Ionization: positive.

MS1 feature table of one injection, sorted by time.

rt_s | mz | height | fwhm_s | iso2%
210 | 143.956 | 7.1e0 | 3 | -
210 | 583.175 | 3.2e1 | 4 | -
210 | 437.187 | 1.7e1 | 4 | -
212 | 113.964 | 4.7e1 | 5 | -
212 | 112.957 | 1.1e1 | 3 | -
213 | 117.093 | 4.9e1 | 3 | -
213 | 412.056 | 1.4e1 | 4 | -
214 | 115.964 | 1.3e1 | 5 | -
214 | 934.403 | 8.1e0 | 3 | -
214 | 727.185 | 9.1e0 | 3 | -
215 | 437.182 | 5.3e1 | 9 | -
216 | 1216.238 | 4.8e1 | 3 | -
216 | 680.069 | 4.4e1 | 3 | -
216 | 603.140 | 3.6e1 | 4 | -
216 | 338.551 | 2.5e1 | 3 | -
216 | 295.124 | 2.5e1 | 3 | -
216 | 924.643 | 2.0e1 | 4 | -
216 | 634.062 | 3.8e1 | 4 | -
216 | 1183.292 | 1.8e1 | 3 | -
216 | 547.581 | 1.5e1 | 3 | -
216 | 615.126 | 1.0e1 | 5 | -
217 | 611.161 | 1.7e1 | 4 | -
217 | 595.131 | 1.6e1 | 3 | -
217 | 676.098 | 1.2e1 | 3 | -
217 | 693.089 | 4.9e1 | 4 | -
218 | 130.156 | 2.0e1 | 3 | -
218 | 727.206 | 3.1e1 | 4 | -
218 | 369.128 | 1.2e1 | 3 | -
218 | 319.130 | 9.1e0 | 4 | -
219 | 349.253 | 7.8e0 | 4 | -
220 | 158.002 | 1.5e1 | 6 | -
220 | 328.233 | 1.4e1 | 4 | -
220 | 469.113 | 1.9e1 | 3 | -
220 | 169.981 | 9.1e0 | 6 | -
220 | 919.248 | 8.1e0 | 5 | -
221 | 113.965 | 4.6e1 | 6 | -
221 | 143.961 | 1.1e1 | 5 | -
221 | 111.020 | 3.1e1 | 25 | -
221 | 102.094 | 7.1e0 | 3 | -
222 | 655.190 | 4.6e1 | 4 | -
